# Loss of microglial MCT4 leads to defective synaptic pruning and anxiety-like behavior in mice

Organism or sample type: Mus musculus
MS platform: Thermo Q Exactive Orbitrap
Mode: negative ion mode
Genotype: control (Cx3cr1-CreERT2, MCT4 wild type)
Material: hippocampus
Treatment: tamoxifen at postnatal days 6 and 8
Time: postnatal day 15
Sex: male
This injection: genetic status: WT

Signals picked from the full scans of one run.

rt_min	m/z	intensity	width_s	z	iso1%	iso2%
1.58	295.926	6.8e3	11	-	-	-
1.58	253.915	6.7e3	14	-	-	-
1.58	256.910	5.3e3	34	-	-	-
1.58	214.984	4.9e3	21	-	-	-
1.58	97.003	6.4e3	8	-	-	-
1.58	94.982	5.3e3	5	-	-	-
1.58	135.055	4.3e3	7	-	-	-
1.60	237.972	3.9e3	4	-	-	-
1.61	153.912	2.1e4	22	-	-	-
1.61	262.940	1.4e4	13	-	-	-
1.61	164.968	8.2e3	51	-	-	-
1.61	239.899	7.7e3	16	-	-	-
1.61	178.984	6.6e3	29	-	-	-
1.61	246.962	4.8e3	14	-	-	-
1.61	330.983	4.6e3	8	-	-	-
1.62	189.006	2.2e4	23	-	-	-
1.62	211.918	2.0e4	23	-	-	-
1.62	132.943	1.9e4	31	-	-	-
1.62	242.979	1.4e4	52	-	-	-
1.62	152.915	1.1e4	22	-	-	-
1.62	175.995	1.1e4	53	-	-	-
1.62	189.979	1.1e4	52	-	-	-
1.62	194.960	1.1e4	26	-	-	-
1.62	186.953	1.1e4	17	-	-	-
1.62	281.910	9.7e3	11	-	-	-
1.62	247.934	7.3e3	13	-	-	-
1.62	134.938	6.4e3	20	-	-	-
1.62	156.065	5.6e3	37	-	-	-
1.62	244.982	5.5e3	5	-	-	-
1.62	162.917	5.2e3	9	-	-	-
1.62	116.078	4.7e3	9	-	-	-
1.62	145.050	4.4e3	14	-	-	-
1.62	141.984	4.4e3	8	-	-	-
1.62	351.952	4.3e3	6	-	-	-
1.62	176.933	4.2e3	18	-	-	-
1.62	176.987	3.1e3	5	-	-	-
1.63	257.924	6.9e4	24	-	-	-
1.63	224.938	4.5e4	41	-	-	-
1.63	193.962	4.5e4	26	-	-	-
1.63	135.956	2.9e4	22	-	-	-
